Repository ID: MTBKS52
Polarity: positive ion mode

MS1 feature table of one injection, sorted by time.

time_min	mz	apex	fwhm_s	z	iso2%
17.86	127.971	2.7e1	3	-	-
17.87	163.997	4.2e1	6	-	-
17.87	404.797	3.4e1	4	-	-
17.87	214.902	1.7e1	5	-	-
17.88	328.902	4.2e1	4	-	-
17.88	282.920	4.9e1	3	-	-
17.89	248.864	3.3e1	4	-	-
17.90	133.933	9.3e1	3	-	-
17.90	571.712	1.3e1	4	-	-
17.91	112.964	5.5e1	6	-	-
17.91	398.761	2.8e1	5	-	-
17.91	103.961	1.9e1	5	-	-
17.92	156.977	5.4e1	5	-	-
17.92	512.839	3.2e1	4	-	-
17.93	408.798	1.0e2	4	-	-
17.93	155.987	3.2e1	5	-	-
17.93	187.969	1.4e1	5	-	-
17.94	159.974	9.9e1	23	-	-
17.94	169.986	7.0e1	3	-	-
17.94	151.958	2.8e1	5	-	-
17.94	176.978	2.2e1	5	-	-
17.94	225.891	1.6e1	4	-	-
17.94	114.970	9.5e1	17	-	-
17.94	147.972	6.8e1	11	-	-
17.94	127.967	2.4e1	3	-	-
17.96	172.000	6.7e1	11	-	-
17.96	121.965	1.0e1	5	-	-
17.97	386.843	6.8e1	6	-	-
17.97	125.476	2.7e1	9	-	-
17.98	110.522	4.0e1	7	-	-
17.98	223.916	2.7e1	4	-	-
17.98	471.765	1.1e1	4	-	-
17.99	414.758	6.9e1	6	-	-
17.99	455.781	4.5e1	5	-	-
17.99	134.476	2.4e1	4	-	-
17.99	410.787	4.4e1	6	-	-
18.00	139.971	9.7e1	5	-	-
18.00	385.834	7.5e1	6	-	-
18.00	241.397	1.9e1	4	-	-
18.00	109.021	1.8e1	4	-	-
18.00	148.473	1.3e1	4	-	-
18.01	142.969	9.7e1	23	-	-
18.01	134.482	2.7e1	6	-	-
18.01	451.814	2.6e1	3	-	-
18.01	387.837	2.6e1	4	-	-
18.01	140.957	2.2e1	3	-	-
18.01	117.939	1.9e1	5	-	-
18.01	111.519	1.3e1	5	-	-
18.01	365.800	1.2e1	4	-	-
18.02	143.967	5.0e1	5	-	-
18.02	156.983	3.9e1	5	-	-
18.03	146.988	2.7e1	5	-	-
18.03	599.654	1.5e1	6	-	-
18.04	305.890	5.2e1	5	-	-
18.04	102.508	7.1e0	5	-	-
18.05	112.025	2.0e1	7	-	-
18.05	140.962	2.4e1	5	-	-
18.06	574.699	1.0e1	5	-	-
18.07	293.856	7.4e1	8	-	-
18.07	131.976	2.3e1	4	-	-
18.07	174.457	1.9e1	5	-	-
18.08	318.813	2.9e1	4	-	-
18.08	125.974	2.0e1	10	-	-
18.09	110.527	2.2e1	3	-	-
18.10	115.971	5.4e1	15	-	-
18.10	363.799	4.2e1	6	-	-
18.10	408.803	3.7e1	6	-	-
18.11	338.847	5.3e1	6	-	-
18.11	295.865	2.8e1	4	-	-
18.12	147.971	3.7e1	3	-	-
18.12	129.960	1.4e1	4	-	-
18.13	134.475	1.4e1	3	-	-
18.13	539.694	9.3e0	3	-	-
18.14	603.615	1.3e1	4	-	-
18.14	530.703	1.1e1	5	-	-
18.15	154.990	9.4e1	4	-	-
18.17	480.737	1.7e1	5	-	-
18.18	129.964	1.1e1	6	-	-
18.19	336.851	2.0e1	3	-	-
18.19	244.888	1.3e1	4	-	-
18.19	451.796	8.7e0	2	-	-
18.20	154.998	6.6e1	4	-	-
18.20	148.988	9.1e0	4	-	-
18.20	124.967	8.1e0	4	-	-
18.21	258.889	9.4e1	5	-	-
18.21	508.731	6.1e0	5	-	-
18.22	137.974	1.2e1	5	-	-
18.22	423.809	8.1e0	4	-	-
18.22	424.781	5.1e0	3	-	-
18.25	128.958	7.1e1	3	-	-
18.25	108.960	6.1e0	5	-	-
18.26	117.950	2.3e1	6	-	-
18.27	248.888	1.0e1	5	-	-
18.27	100.505	1.1e1	4	-	-
18.28	484.745	5.1e0	4	-	-
18.29	186.964	5.1e1	7	-	-
18.30	256.876	1.8e1	4	-	-
18.32	100.928	6.1e0	7	-	-
18.32	148.988	4.1e0	5	-	-
18.32	142.967	3.5e1	17	-	-
18.32	235.866	1.4e1	3	-	-
18.33	107.944	3.0e0	4	-	-
18.35	284.953	3.0e0	3	-	-
18.36	159.976	4.8e1	7	-	-
18.36	146.941	1.1e1	6	-	-
18.37	453.787	9.9e0	4	-	-
18.37	114.074	8.1e0	6	-	-
18.37	244.898	6.9e0	4	-	-
18.37	469.790	3.0e0	4	-	-
18.37	127.964	3.0e0	4	-	-
18.38	112.964	1.4e1	4	-	-
18.38	130.973	7.9e1	7	-	-
18.38	105.961	9.7e0	10	-	-
18.38	116.963	4.5e0	5	-	-
18.39	111.968	1.7e1	6	-	-
18.39	114.078	1.0e1	4	-	-
18.39	103.962	8.4e0	5	-	-
18.41	552.683	4.1e0	4	-	-
18.42	128.953	6.7e1	4	-	-
18.42	186.968	3.5e1	7	-	-
18.42	146.942	1.0e1	3	-	-
18.42	640.603	3.0e0	5	-	-
18.43	142.972	3.4e1	6	-	-
18.43	483.731	4.1e0	4	-	-
18.43	131.985	6.1e0	5	-	-
18.44	158.967	1.0e2	14	-	-
18.44	211.927	3.0e0	4	-	-
18.45	616.677	3.0e0	4	-	-
18.47	143.959	2.8e1	9	-	-
18.47	195.919	7.1e0	5	-	-
18.48	101.973	4.1e0	3	-	-
18.49	410.798	5.1e0	4	-	-
18.49	105.956	6.1e0	6	-	-
18.50	182.981	2.0e1	3	-	-
18.50	163.937	7.1e0	4	-	-
18.50	147.946	4.1e0	4	-	-
18.51	564.625	2.0e0	6	-	-
18.54	186.956	2.7e1	5	-	-
18.54	111.972	1.9e1	4	-	-
18.55	154.998	1.7e1	5	-	-
18.55	111.034	1.2e1	6	-	-
18.55	422.829	2.0e0	5	-	-
18.56	143.967	3.5e1	6	-	-
18.56	146.943	1.9e1	7	-	-
18.56	114.080	1.2e1	5	-	-
18.56	131.930	8.1e0	6	-	-
18.56	513.715	2.0e0	4	-	-
18.57	101.045	6.1e0	4	-	-
18.58	149.961	1.2e1	4	-	-
18.58	607.649	2.0e0	4	-	-
18.59	130.968	5.5e1	3	-	-
18.59	100.935	1.8e1	5	-	-
18.60	159.972	2.8e1	2	-	-
18.60	311.857	3.0e0	5	-	-
18.60	340.822	4.1e0	5	-	-
18.62	107.955	2.6e1	6	-	-
18.62	146.956	7.1e0	5	-	-
18.62	126.945	5.4e0	4	-	-
18.62	192.935	3.0e0	3	-	-
18.62	151.950	2.0e0	7	-	-
18.63	130.971	4.7e1	15	-	-
18.64	260.862	5.1e0	3	-	-
18.66	116.951	5.1e0	2	-	-
18.67	158.969	8.7e1	4	-	-
18.67	139.970	2.6e1	10	-	-
18.67	340.845	3.0e0	2	-	-
18.68	236.951	1.2e1	4	-	-
18.68	164.101	3.0e0	12	-	-
18.69	151.950	2.0e0	7	-	-
18.71	129.035	7.1e0	4	-	-
18.71	100.937	1.6e1	6	-	-
18.72	143.963	2.8e1	7	-	-
18.74	281.061	4.1e0	3	-	-
18.74	108.919	3.0e0	3	-	-
18.75	193.929	2.3e1	6	-	-
18.75	415.745	5.1e0	4	-	-
18.76	108.964	4.1e0	2	-	-
18.76	113.965	9.7e1	9	-	-
18.76	339.851	4.1e0	5	-	-
18.77	251.882	3.0e0	4	-	-
18.78	100.931	1.3e1	6	-	-
18.81	128.957	4.5e1	12	-	-
18.81	112.971	7.8e0	3	-	-
18.82	277.941	2.0e0	5	-	-
18.82	102.012	2.0e0	2	-	-
18.82	186.969	1.9e1	4	-	-
18.82	139.961	1.2e1	4	-	-
18.83	139.023	1.2e1	3	-	-
18.84	118.947	5.4e1	30	-	-
18.84	107.953	2.1e1	5	-	-
18.84	126.977	5.1e0	4	-	-
18.85	105.968	4.1e0	3	-	-
18.86	163.946	1.4e1	3	-	-
18.87	154.988	8.1e0	6	-	-
18.87	147.058	4.1e0	4	-	-
18.87	114.082	9.1e0	3	-	-
18.87	507.717	3.0e0	5	-	-
18.88	262.878	7.1e0	4	-	-
18.89	130.967	3.4e1	11	-	-
18.89	142.962	1.7e1	5	-	-
18.89	223.060	7.1e0	3	-	-
18.90	159.974	1.7e1	6	-	-
18.91	117.938	3.4e1	18	-	-
18.91	107.949	1.2e1	3	-	-
18.91	101.968	8.6e0	7	-	-
18.92	133.942	5.1e0	6	-	-
18.92	101.946	4.1e0	4	-	-
18.93	119.944	3.0e0	4	-	-
18.95	144.963	4.1e0	6	-	-
18.96	117.942	4.2e1	7	-	-
18.96	235.872	9.1e0	6	-	-
18.96	414.735	7.1e0	4	-	-
18.96	126.942	4.1e0	4	-	-
18.98	135.955	3.5e1	4	-	-
18.98	128.955	4.2e1	18	-	-
18.98	100.941	7.8e0	4	-	-
18.98	252.913	3.0e0	4	-	-
18.99	114.954	7.1e0	3	-	-
19.00	159.975	1.8e1	2	-	-
19.02	101.972	5.1e0	2	-	-
19.04	107.953	2.2e1	7	-	-
19.04	114.968	1.2e1	5	-	-
19.04	159.993	6.2e0	5	-	-
19.04	115.971	6.1e0	2	-	-
19.04	158.970	6.8e1	6	-	-
19.04	146.939	1.8e1	5	-	-
19.05	145.940	4.3e1	11	-	-
19.05	111.973	4.1e0	4	-	-
19.08	258.894	1.3e1	5	-	-
19.08	155.012	4.6e0	5	-	-
19.09	117.944	4.4e1	4	-	-
19.09	131.989	3.0e0	3	-	-
19.09	267.879	3.0e0	5	-	-
19.09	128.040	3.0e0	4	-	-
19.09	449.814	2.0e0	3	-	-
19.10	130.968	2.8e1	6	-	-
19.14	117.936	3.9e1	6	-	-
19.14	133.959	4.7e0	3	-	-
19.15	114.979	7.1e0	5	-	-
19.15	156.976	6.9e0	5	-	-
19.17	116.954	9.9e0	4	-	-
19.17	155.015	5.1e0	6	-	-
19.17	131.932	4.9e0	7	-	-
19.18	163.102	1.3e1	8	-	-
19.18	111.031	1.0e1	4	-	-
19.18	107.067	2.0e0	6	-	-
19.21	107.955	2.2e1	15	-	-
19.21	108.963	2.0e0	4	-	-
19.22	182.967	9.1e0	5	-	-
19.22	155.974	3.0e0	2	-	-
19.23	143.963	2.9e1	7	-	-
19.23	101.964	6.1e0	4	-	-
19.24	117.940	4.4e1	10	-	-
19.25	138.968	3.0e0	5	-	-
19.25	119.952	4.1e0	4	-	-
19.26	137.977	3.0e0	6	-	-
19.27	118.944	4.2e1	8	-	-
19.29	139.967	1.2e1	4	-	-
19.29	182.974	1.1e1	6	-	-
19.30	100.932	9.7e0	3	-	-
19.30	115.949	4.1e0	5	-	-
19.31	146.942	1.4e1	6	-	-
19.31	114.953	8.1e0	4	-	-
19.32	116.949	4.1e0	5	-	-
19.32	155.016	4.1e0	4	-	-
19.33	130.966	2.3e1	4	-	-
19.36	112.962	6.1e0	4	-	-
19.36	117.936	3.1e1	11	-	-
19.36	163.092	9.2e0	6	-	-
19.37	297.092	6.1e0	5	-	-
19.37	412.795	4.1e0	4	-	-
19.37	112.952	3.0e0	5	-	-
19.41	142.975	1.8e1	3	-	-
19.42	258.876	8.1e0	5	-	-
19.42	157.039	5.1e0	4	-	-
19.43	139.028	1.3e1	4	-	-
19.43	102.093	3.0e0	3	-	-
